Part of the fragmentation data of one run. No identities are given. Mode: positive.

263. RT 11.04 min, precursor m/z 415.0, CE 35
(326.9 999) | (396.8 367) | (344.7 67) | (397.9 57) | (371.1 50)
(320.8 41) | (328.9 39) | (387.2 32) | (399.1 31) | (374.0 25)
(302.1 23) | (322.0 23) | (301.2 20) | (300.5 19) | (394.8 16)
(415.2 14) | (372.9 13) | (330.2 13) | (391.6 13) | (372.0 13)
(370.4 12) | (165.0 12)

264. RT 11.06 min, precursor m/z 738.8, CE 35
(720.6 999) | (624.7 375) | (624.1 330) | (602.2 228) | (721.7 221)
(644.9 203) | (603.0 187) | (653.8 120) | (302.8 119) | (580.3 99)
(692.4 94) | (642.1 92) | (625.6 86) | (643.9 82) | (607.0 77)
(633.4 74) | (695.0 73) | (693.2 72) | (738.9 67) | (466.1 59)
(662.2 58) | (679.9 51)

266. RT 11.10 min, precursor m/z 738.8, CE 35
(720.7 999) | (624.2 362) | (719.9 259) | (603.1 259) | (601.9 224)
(644.9 215) | (624.9 207) | (606.6 193) | (721.8 188) | (650.2 124)
(702.9 118) | (693.6 110) | (712.6 89) | (674.9 87) | (584.9 77)
(696.0 77) | (698.0 76) | (478.7 75) | (497.6 74) | (555.7 73)
(567.3 73) | (644.0 73)

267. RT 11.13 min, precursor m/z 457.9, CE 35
(439.9 999) | (158.9 800) | (439.1 562) | (344.1 512) | (440.8 326)
(363.9 289) | (442.9 216) | (373.6 187) | (457.6 173) | (363.0 152)
(367.3 140) | (322.0 124) | (190.8 120) | (405.1 116) | (384.1 112)
(289.9 96) | (399.6 92) | (412.0 83) | (416.8 70) | (326.8 56)
(321.2 56) | (288.2 54)

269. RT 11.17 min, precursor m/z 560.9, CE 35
(542.8 999) | (467.0 572) | (424.9 420) | (543.8 302) | (541.9 296)
(466.0 212) | (447.0 210) | (159.0 165) | (446.4 143) | (531.2 126)
(403.1 112) | (514.9 105) | (532.4 103) | (464.9 101) | (519.6 88)
(295.0 86) | (341.8 84) | (472.1 68) | (528.7 64) | (517.0 63)
(501.8 63) | (514.2 61)

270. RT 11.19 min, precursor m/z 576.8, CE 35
(559.0 999) | (482.9 559) | (462.8 423) | (557.8 389) | (311.0 316)
(440.9 265) | (559.9 260) | (439.8 258) | (504.4 241) | (531.3 229)
(461.9 185) | (514.5 149) | (576.9 146) | (338.3 132) | (505.1 108)
(540.1 103) | (448.0 94) | (500.6 88) | (416.1 86) | (467.4 80)
(480.9 79) | (473.7 77)

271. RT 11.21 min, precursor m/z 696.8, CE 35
(560.9 999) | (678.9 206) | (582.9 93) | (696.5 77) | (602.8 65)
(678.0 57) | (652.1 31) | (650.5 28) | (633.9 22) | (514.0 22)
(581.8 19) | (621.0 16) | (430.9 15) | (653.0 14) | (417.9 14)
(433.3 12) | (550.7 12) | (670.8 12) | (612.0 11) | (509.1 11)
(559.1 11) | (673.8 10)

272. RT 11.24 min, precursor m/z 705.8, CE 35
(688.0 999) | (687.0 559) | (568.9 331) | (591.0 328) | (591.8 303)
(612.0 280) | (569.9 216) | (705.6 203) | (611.1 197) | (662.0 194)
(646.5 128) | (657.3 122) | (664.8 111) | (459.4 95) | (509.6 91)
(302.7 87) | (474.0 87) | (604.2 79) | (424.1 79) | (612.9 75)
(615.9 73) | (672.0 70)

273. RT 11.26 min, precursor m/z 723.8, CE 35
(706.8 999) | (610.9 425) | (705.9 358) | (630.0 249) | (589.0 238)
(609.9 223) | (588.2 197) | (630.7 183) | (707.9 164) | (661.8 151)
(628.8 140) | (530.0 114) | (455.3 108) | (637.7 74) | (693.4 73)
(663.2 72) | (452.7 71) | (664.0 67) | (566.9 65) | (636.3 63)
(678.4 62) | (671.0 62)

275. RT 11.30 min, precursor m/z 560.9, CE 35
(542.9 999) | (542.0 669) | (466.9 595) | (424.8 518) | (446.9 357)
(543.8 247) | (446.0 241) | (528.4 213) | (474.6 170) | (516.4 162)
(362.0 136) | (424.1 130) | (158.8 123) | (519.9 114) | (485.1 90)
(440.8 73) | (501.9 66) | (489.0 66) | (473.0 61) | (486.9 59)
(399.1 59) | (561.0 53)

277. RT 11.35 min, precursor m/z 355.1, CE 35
(266.9 999) | (336.9 167) | (284.9 97) | (339.0 35) | (310.8 12)
(314.0 11) | (244.1 11) | (326.8 11)

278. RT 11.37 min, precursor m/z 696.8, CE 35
(560.9 999) | (583.0 149) | (678.8 144) | (560.2 65) | (582.2 45)
(600.6 31) | (602.8 30) | (650.6 26) | (678.2 25) | (564.5 21)
(654.9 19) | (624.5 19) | (679.7 19) | (677.3 17) | (696.5 16)
(656.0 16) | (558.6 15) | (538.9 12) | (664.2 11)

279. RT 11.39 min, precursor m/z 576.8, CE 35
(558.4 999) | (559.2 847) | (441.1 566) | (482.9 475) | (311.0 333)
(463.0 328) | (500.2 254) | (439.9 249) | (557.4 236) | (560.2 145)
(548.9 133) | (462.1 121) | (482.0 112) | (540.8 109) | (479.0 105)
(532.8 102) | (470.7 99) | (546.1 96) | (481.2 95) | (517.0 86)
(460.9 85) | (577.0 82)

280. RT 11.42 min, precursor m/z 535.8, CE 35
(421.8 999) | (439.7 423) | (517.9 229) | (519.0 102) | (520.1 89)
(517.0 87) | (440.5 45) | (477.0 33) | (399.9 32) | (521.0 32)
(441.3 24) | (399.1 24) | (505.5 23) | (490.2 23) | (382.5 20)
(472.2 17) | (435.6 17) | (500.0 17) | (535.7 17) | (494.1 14)
(442.0 14) | (405.2 13)

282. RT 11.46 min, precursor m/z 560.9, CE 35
(542.9 999) | (542.1 798) | (467.0 519) | (425.1 451) | (543.6 440)
(446.9 406) | (466.2 238) | (158.9 200) | (560.7 189) | (516.2 177)
(424.0 171) | (419.3 138) | (445.7 137) | (498.9 85) | (484.7 84)
(517.2 74) | (455.8 72) | (540.1 71) | (489.0 69) | (289.1 68)
(292.0 67) | (514.3 67)

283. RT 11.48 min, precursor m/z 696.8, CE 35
(560.8 999) | (679.1 101) | (583.0 97) | (602.6 74) | (678.1 43)
(581.8 31) | (600.5 15) | (456.6 12) | (561.4 12) | (697.1 11)
(632.9 10)

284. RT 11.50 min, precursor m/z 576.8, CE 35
(558.9 999) | (558.0 714) | (482.9 386) | (463.0 354) | (440.9 279)
(462.2 170) | (577.1 152) | (549.7 136) | (560.0 135) | (531.2 132)
(439.8 130) | (501.0 126) | (533.1 117) | (464.5 104) | (480.7 97)
(556.1 95) | (472.1 91) | (310.9 90) | (419.1 87) | (532.2 82)
(478.2 68) | (252.9 67)

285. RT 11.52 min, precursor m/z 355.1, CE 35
(267.1 999) | (284.9 119) | (336.8 103) | (339.0 37) | (354.9 26)
(158.9 18) | (260.9 12) | (338.0 10)

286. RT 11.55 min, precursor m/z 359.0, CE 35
(340.9 999) | (265.0 74) | (342.0 66) | (327.0 53) | (264.3 46)
(269.5 45) | (315.0 38) | (270.4 37) | (358.7 37) | (339.0 32)
(342.8 30) | (317.9 27) | (213.1 25) | (313.2 20) | (301.0 18)
(328.1 18) | (287.9 16) | (330.8 16) | (268.2 16) | (287.1 15)
(316.1 15) | (312.0 12)

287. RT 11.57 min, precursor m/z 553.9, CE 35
(536.0 999) | (535.3 708) | (459.9 222) | (439.0 191) | (159.0 182)
(440.1 136) | (529.6 124) | (458.7 114) | (416.8 98) | (534.3 94)
(536.8 90) | (517.1 88) | (460.9 84) | (508.0 83) | (417.9 83)
(477.9 82) | (517.9 74) | (322.9 72) | (281.3 63) | (458.0 62)
(425.2 61) | (524.1 61)

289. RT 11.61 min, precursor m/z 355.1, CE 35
(267.0 999) | (284.9 183) | (337.0 133) | (339.0 34) | (269.0 32)
(336.1 19) | (354.9 18) | (241.1 14) | (337.7 12) | (311.1 12)
(261.0 12) | (267.8 11) | (159.1 11)

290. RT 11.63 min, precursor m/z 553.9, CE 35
(536.9 999) | (460.9 800) | (536.0 699) | (441.0 291) | (419.0 217)
(460.0 189) | (478.8 145) | (513.9 143) | (440.0 124) | (478.1 116)
(518.9 104) | (554.1 100) | (511.0 97) | (418.0 95) | (438.3 88)
(493.3 87) | (158.9 86) | (525.4 80) | (509.9 79) | (465.0 79)
(175.4 75) | (553.5 66)

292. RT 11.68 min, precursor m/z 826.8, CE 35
(690.9 999) | (808.4 354) | (732.6 283) | (712.1 282) | (689.8 266)
(713.0 109) | (708.5 76) | (560.9 58) | (545.0 50) | (809.4 49)
(707.8 45) | (790.9 38) | (782.7 37) | (775.0 36) | (779.7 33)
(740.6 26) | (741.9 26) | (826.8 24) | (788.5 22) | (731.1 22)
(710.1 22) | (780.8 21)

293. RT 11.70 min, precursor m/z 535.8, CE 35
(421.9 999) | (439.8 264) | (517.9 244) | (517.1 222) | (519.0 147)
(441.9 110) | (440.9 81) | (398.9 58) | (491.2 54) | (521.0 47)
(439.1 42) | (520.0 32) | (506.9 27) | (461.7 26) | (399.8 24)
(499.1 24) | (420.4 20) | (495.0 19) | (404.0 18) | (450.7 18)
(511.9 16) | (456.2 15)

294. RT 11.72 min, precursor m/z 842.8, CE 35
(706.8 999) | (728.8 684) | (560.9 677) | (824.6 596) | (823.7 547)
(727.8 512) | (705.8 319) | (757.5 169) | (711.1 143) | (796.7 109)
(727.0 105) | (724.7 95) | (748.7 92) | (710.0 83) | (833.6 67)
(776.7 64) | (779.0 61) | (741.2 60) | (825.5 59) | (798.8 58)
(724.0 54) | (812.1 53)

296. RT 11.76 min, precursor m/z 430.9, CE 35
(158.9 999) | (336.9 269) | (295.0 167) | (413.0 145) | (342.1 96)
(317.0 67) | (412.2 64) | (340.9 40) | (294.4 34) | (430.9 31)
(334.9 26) | (343.0 24) | (315.9 19) | (387.1 14) | (358.9 11)

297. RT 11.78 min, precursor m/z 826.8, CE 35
(690.8 999) | (689.7 328) | (808.9 284) | (808.1 209) | (732.8 193)
(712.8 192) | (711.9 191) | (561.1 68) | (708.0 66) | (729.8 50)
(449.6 46) | (710.3 38) | (764.1 37) | (766.2 27) | (790.8 27)
(554.0 26) | (730.9 25) | (731.8 24) | (799.1 24) | (780.3 24)
(708.8 23) | (779.6 22)

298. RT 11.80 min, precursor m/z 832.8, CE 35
(696.8 999) | (696.1 219) | (738.8 154) | (718.9 144) | (560.9 101)
(814.8 92) | (430.9 46) | (717.7 44) | (424.8 41) | (738.1 34)
(559.8 32) | (796.0 30) | (813.9 30) | (816.0 23) | (736.2 22)
(796.8 20) | (785.9 16) | (756.5 14) | (639.2 13) | (810.1 13)
(745.1 13) | (794.6 12)

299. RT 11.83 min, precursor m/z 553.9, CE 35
(536.7 999) | (460.9 675) | (440.8 219) | (418.9 185) | (518.8 125)
(459.9 123) | (535.4 119) | (158.9 94) | (537.8 88) | (477.4 85)
(517.9 62) | (553.9 60) | (324.0 57) | (439.8 56) | (458.9 56)
(418.0 44) | (527.0 40) | (424.9 39) | (419.6 38) | (494.1 37)
(479.7 35) | (514.0 35)

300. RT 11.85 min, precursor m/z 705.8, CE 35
(687.9 999) | (569.8 618) | (591.7 492) | (686.9 455) | (590.8 364)
(611.9 311) | (611.0 245) | (686.1 169) | (568.5 159) | (569.2 148)
(620.8 146) | (573.1 116) | (608.2 98) | (661.8 92) | (705.7 89)
(673.9 87) | (423.6 85) | (688.8 79) | (625.2 74) | (610.0 74)
(659.9 67) | (684.7 63)

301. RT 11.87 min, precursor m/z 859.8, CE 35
(745.7 999) | (842.6 771) | (746.8 502) | (841.8 460) | (724.0 369)
(724.7 357) | (775.9 161) | (587.9 150) | (723.2 145) | (766.6 126)
(859.6 108) | (843.7 103) | (764.7 95) | (589.0 73) | (825.0 66)
(815.9 63) | (623.0 59) | (814.9 58) | (578.9 57) | (784.7 56)
(728.0 54) | (765.6 49)

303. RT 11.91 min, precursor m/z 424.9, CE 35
(159.0 999) | (406.9 191) | (330.7 134) | (406.0 69) | (424.8 25)
(404.9 19) | (348.7 17) | (395.5 15) | (288.8 15) | (381.2 15)
(378.7 13) | (382.8 11) | (310.0 10) | (384.1 10)

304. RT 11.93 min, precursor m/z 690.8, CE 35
(596.9 999) | (672.8 718) | (555.0 342) | (672.0 334) | (576.8 224)
(554.4 214) | (576.1 211) | (614.6 184) | (673.6 143) | (691.0 87)
(670.4 84) | (595.8 77) | (605.6 67) | (654.4 63) | (553.0 62)
(627.2 55) | (659.8 54) | (539.9 49) | (655.2 47) | (619.3 41)
(644.8 39) | (572.6 37)

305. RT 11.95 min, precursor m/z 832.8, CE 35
(696.7 999) | (718.7 135) | (738.9 115) | (560.9 111) | (814.9 109)
(424.9 45) | (814.0 37) | (832.8 32) | (431.0 31) | (738.2 25)
(796.7 12)

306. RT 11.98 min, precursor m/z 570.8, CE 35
(554.7 999) | (458.9 502) | (436.7 385) | (478.8 248) | (555.8 134)
(457.9 125) | (531.8 64) | (508.8 58) | (553.0 55) | (528.9 52)
(510.0 45) | (536.8 44) | (526.7 43) | (535.2 39) | (301.9 37)
(488.1 36) | (378.9 36) | (571.0 30) | (422.8 27) | (475.6 27)
(369.1 27) | (440.7 26)

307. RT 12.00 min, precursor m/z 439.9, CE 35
(422.8 999) | (421.8 987) | (158.9 697) | (347.0 242) | (439.5 239)
(325.8 192) | (305.0 150) | (423.7 148) | (440.2 88) | (354.9 72)
(397.0 67) | (345.8 58) | (420.0 58) | (326.8 54) | (304.0 50)
(421.0 50) | (404.9 47) | (399.6 39) | (307.0 35) | (382.1 34)
(369.0 28) | (400.2 28)

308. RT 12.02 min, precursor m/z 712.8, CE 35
(576.9 999) | (694.9 547) | (599.0 371) | (618.8 316) | (598.1 258)
(576.1 239) | (693.9 206) | (575.4 77) | (676.8 58) | (615.9 55)
(695.9 54) | (713.0 53) | (651.0 51) | (430.9 46) | (692.7 45)
(617.0 45) | (649.8 40) | (617.8 40) | (666.8 39) | (611.2 38)
(636.6 35) | (431.9 32)

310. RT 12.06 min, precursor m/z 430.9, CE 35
(158.9 999) | (336.8 219) | (294.9 215) | (412.9 126) | (412.1 62)
(341.9 61) | (336.1 52) | (317.0 41) | (341.2 41) | (343.0 33)
(430.8 23) | (411.2 17) | (316.1 17) | (334.9 13)

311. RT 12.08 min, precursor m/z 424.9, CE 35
(158.9 999) | (407.0 208) | (331.1 174) | (406.2 96) | (330.3 50)
(310.9 38) | (348.7 24) | (408.0 24) | (380.1 22) | (424.8 22)
(381.1 16) | (388.6 16) | (378.7 15) | (289.1 12) | (416.4 11)
(287.9 10)

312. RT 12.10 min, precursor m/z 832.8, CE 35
(697.0 999) | (696.3 333) | (738.7 191) | (560.8 153) | (814.8 144)
(718.9 139) | (717.9 60) | (814.0 56) | (424.8 50) | (430.9 39)
(796.9 23) | (815.6 16) | (756.7 14)

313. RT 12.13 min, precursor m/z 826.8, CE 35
(690.9 999) | (732.8 224) | (808.8 224) | (712.8 220) | (689.9 219)
(711.9 105) | (807.6 100) | (708.2 77) | (560.8 69) | (544.9 55)
(826.5 40) | (730.5 36) | (788.0 26) | (731.9 25) | (782.8 23)
(694.8 22) | (706.8 21) | (780.7 16) | (741.8 16) | (597.0 14)
(763.8 14) | (697.1 14)

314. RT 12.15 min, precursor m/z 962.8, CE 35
(826.8 999) | (826.2 112) | (848.6 110) | (868.7 62) | (944.8 42)
(690.9 30) | (943.8 19) | (847.6 17) | (560.8 14) | (916.3 12)

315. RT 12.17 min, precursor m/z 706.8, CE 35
(690.7 999) | (614.8 842) | (594.9 701) | (572.8 643) | (593.6 377)
(571.8 204) | (614.0 163) | (612.7 136) | (633.0 126) | (672.9 100)
(436.9 87) | (628.1 83) | (622.8 82) | (691.7 81) | (576.3 75)
(554.7 73) | (689.7 73) | (671.8 67) | (577.3 62) | (631.7 62)
(646.9 57) | (645.7 57)

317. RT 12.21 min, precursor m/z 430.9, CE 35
(159.0 999) | (336.9 261) | (295.0 163) | (412.9 144) | (316.8 54)
(342.1 54) | (343.0 47) | (336.2 46) | (411.8 39) | (294.4 37)
(430.7 32) | (341.1 27) | (358.9 16) | (335.0 13) | (316.1 11)

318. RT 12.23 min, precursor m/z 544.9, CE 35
(526.9 999) | (450.8 316) | (431.1 240) | (159.0 193) | (526.2 171)
(544.7 83) | (468.8 81) | (409.0 68) | (501.1 67) | (408.1 59)
(430.4 52) | (449.8 52) | (528.0 45) | (499.0 32) | (508.9 30)
(451.8 30) | (481.1 30) | (510.4 29) | (406.7 28) | (447.0 25)
(457.0 24) | (432.9 22)

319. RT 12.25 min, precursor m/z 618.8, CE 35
(482.9 999) | (599.8 724) | (600.8 622) | (525.0 430) | (482.0 336)
(524.0 238) | (618.8 149) | (504.9 138) | (503.8 88) | (560.8 75)
(523.2 73) | (541.7 65) | (543.0 57) | (581.7 52) | (572.0 47)
(601.8 47) | (582.8 43) | (546.5 42) | (481.4 39) | (460.2 38)
(533.5 37) | (537.8 33)

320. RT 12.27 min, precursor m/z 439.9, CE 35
(422.9 999) | (421.9 758) | (159.0 496) | (347.0 169) | (305.0 162)
(325.8 112) | (439.7 104) | (423.9 99) | (421.0 88) | (327.1 76)
(346.1 74) | (396.0 58) | (304.0 48) | (363.8 37) | (404.3 35)
(370.1 33) | (367.9 33) | (348.1 31) | (399.5 30) | (354.0 29)
(377.1 29) | (393.9 27)

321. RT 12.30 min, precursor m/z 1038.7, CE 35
(901.8 999) | (902.7 952) | (1020.5 502) | (923.6 456) | (924.7 424)
(1019.7 199) | (765.9 141) | (1038.8 135) | (992.1 132) | (696.7 130)
(942.1 119) | (943.8 90) | (630.0 75) | (630.9 74) | (973.8 71)
(832.8 71) | (814.5 57) | (944.8 56) | (1006.7 55) | (560.9 50)
(953.9 45) | (912.1 44)

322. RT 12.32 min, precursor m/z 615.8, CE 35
(597.0 999) | (500.9 689) | (597.8 685) | (522.0 506) | (479.0 464)
(520.5 339) | (479.8 328) | (615.8 263) | (521.4 254) | (501.9 211)
(598.7 210) | (530.9 183) | (579.0 143) | (519.0 131) | (570.2 122)
(571.8 118) | (539.6 109) | (595.6 107) | (551.9 105) | (534.9 94)
(571.1 77) | (538.4 77)

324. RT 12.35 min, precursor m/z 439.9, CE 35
(421.9 999) | (420.9 635) | (325.8 194) | (324.9 139) | (345.1 125)
(423.0 110) | (344.4 109) | (345.8 108) | (302.9 105) | (158.9 93)
(343.2 77) | (395.2 73) | (303.9 67) | (440.2 58) | (355.0 39)
(393.4 38) | (354.2 27) | (367.5 27) | (366.1 25) | (418.9 24)
(382.8 24) | (352.2 23)

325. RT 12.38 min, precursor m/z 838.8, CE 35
(702.8 999) | (724.7 732) | (820.2 655) | (820.8 521) | (744.8 439)
(701.8 413) | (566.8 240) | (430.9 181) | (723.5 173) | (818.9 133)
(743.8 84) | (802.6 82) | (821.8 77) | (700.9 73) | (838.7 69)
(742.4 69) | (793.7 58) | (775.9 57) | (753.5 49) | (741.6 46)
(650.9 41) | (775.2 40)

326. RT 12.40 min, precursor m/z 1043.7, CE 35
(906.9 999) | (929.7 476) | (907.9 428) | (1025.8 318) | (928.8 315)
(1024.9 284) | (770.8 142) | (946.9 131) | (927.8 128) | (948.8 118)
(905.8 92) | (949.8 89) | (1011.6 81) | (958.7 79) | (997.6 58)
(947.6 55) | (815.2 50) | (999.5 44) | (879.4 42) | (967.9 37)
(767.0 34) | (945.1 34)

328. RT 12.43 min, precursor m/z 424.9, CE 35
(159.0 999) | (406.9 235) | (331.0 126) | (330.4 75) | (405.9 57)
(289.0 46) | (425.1 43) | (310.4 41) | (404.8 28) | (407.9 24)
(381.1 18) | (361.4 18) | (347.3 17) | (364.6 13) | (348.9 13)
(381.9 13) | (352.0 11) | (288.3 11)

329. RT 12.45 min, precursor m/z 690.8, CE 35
(596.8 999) | (672.8 323) | (555.0 299) | (672.0 211) | (576.7 139)
(554.0 96) | (614.4 74) | (690.9 59) | (502.9 43) | (572.7 38)
(575.8 36) | (673.7 33) | (571.9 31) | (577.4 24) | (628.5 24)
(654.2 22) | (593.2 20) | (627.6 18) | (670.6 17) | (594.2 16)
(559.0 16) | (560.9 15)

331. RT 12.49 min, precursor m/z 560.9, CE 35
(542.8 999) | (466.9 768) | (424.7 662) | (541.8 215) | (560.8 163)
(446.8 158) | (466.3 145) | (158.9 125) | (446.1 63) | (543.9 61)
(525.0 55) | (465.0 52) | (519.9 47) | (484.2 45) | (540.9 45)
(516.1 34) | (539.7 30) | (537.7 28) | (339.1 27) | (516.8 26)
(524.3 26) | (441.9 26)

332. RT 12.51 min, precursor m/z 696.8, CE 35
(560.9 999) | (602.8 84) | (678.9 70) | (582.8 66) | (678.1 25)
(696.7 14) | (602.1 12) | (603.6 12) | (620.9 12)

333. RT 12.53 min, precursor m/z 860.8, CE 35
(842.7 999) | (724.8 957) | (746.6 918) | (745.6 819) | (841.9 641)
(723.9 536) | (766.8 278) | (765.9 207) | (588.9 168) | (764.9 154)
(775.8 133) | (843.7 132) | (727.9 121) | (824.8 121) | (860.6 119)
(814.7 113) | (763.5 104) | (578.8 102) | (840.8 101) | (796.9 73)
(813.7 66) | (774.6 65)

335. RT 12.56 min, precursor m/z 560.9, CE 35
(542.7 999) | (467.0 533) | (425.1 480) | (466.1 136) | (159.0 132)
(446.9 122) | (560.7 109) | (446.2 86) | (424.2 83) | (543.8 75)
(484.9 60) | (525.0 57) | (541.3 54) | (516.4 51) | (497.3 38)
(501.2 27) | (514.7 27) | (306.2 25) | (506.5 22) | (523.9 22)
(467.8 20) | (475.9 18)

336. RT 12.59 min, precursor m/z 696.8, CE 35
(560.8 999) | (603.0 105) | (678.9 93) | (582.9 64) | (696.6 25)
(602.2 21) | (678.0 20) | (600.8 18) | (620.5 14) | (582.1 13)
(660.9 11) | (679.9 10)

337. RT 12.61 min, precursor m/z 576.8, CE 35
(558.8 999) | (482.8 545) | (463.0 316) | (441.0 278) | (558.0 232)
(481.8 146) | (559.8 124) | (461.9 120) | (556.9 112) | (481.0 92)
(540.9 84) | (576.8 79) | (499.0 59) | (491.8 56) | (538.8 54)
(311.1 37) | (439.8 37) | (500.2 36) | (513.0 33) | (521.9 32)
(488.8 30) | (500.8 28)

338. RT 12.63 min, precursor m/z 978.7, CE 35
(842.7 999) | (864.8 454) | (960.8 400) | (884.8 388) | (561.0 383)
(841.6 263) | (863.6 203) | (959.9 124) | (748.9 94) | (774.7 83)
(696.5 73) | (859.1 70) | (942.7 61) | (883.8 58) | (697.2 56)
(705.3 55) | (941.0 52) | (570.0 47) | (864.2 47) | (902.7 43)
(861.0 43) | (562.2 42)

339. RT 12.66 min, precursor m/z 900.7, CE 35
(882.8 999) | (764.7 899) | (786.7 599) | (881.5 539) | (785.9 533)
(560.9 519) | (696.8 476) | (763.7 448) | (806.8 415) | (785.2 149)
(824.5 139) | (804.1 129) | (854.6 115) | (900.8 109) | (806.0 106)
(853.7 104) | (864.6 69) | (883.7 64) | (782.4 64) | (880.1 59)
(815.7 55) | (805.2 51)

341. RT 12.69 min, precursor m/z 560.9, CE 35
(542.8 999) | (466.8 806) | (425.0 458) | (560.7 195) | (446.9 192)
(543.7 169) | (158.9 134) | (424.4 99) | (465.9 90) | (541.6 83)
(464.8 62) | (524.9 61) | (445.7 44) | (517.0 43) | (539.9 38)
(518.8 31) | (496.9 29) | (468.0 29) | (489.1 28) | (448.9 26)
(488.0 25) | (519.8 25)

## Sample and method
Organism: Homo sapiens
Mass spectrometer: Thermo LTQ XL
Preparation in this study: Sweat pooled, frozen, lyophilized; SDS-PAGE in 2 gels (175 ug peptides or 2 ug protein), slices excised, in-gel digested, reversed-phase nanoLC-MS/MS (Easy-Spray PepMap) on LTQ XL.
Treatment: exercise on treadmill
Method: gel loaded with 175ug_Peptide
Fraction: gel slice 5
Material: sweat
Sample: chromatography: Reversed phase; Easy-Spray PepMap 50µm x 150µm, 100Å, 2µm
Title: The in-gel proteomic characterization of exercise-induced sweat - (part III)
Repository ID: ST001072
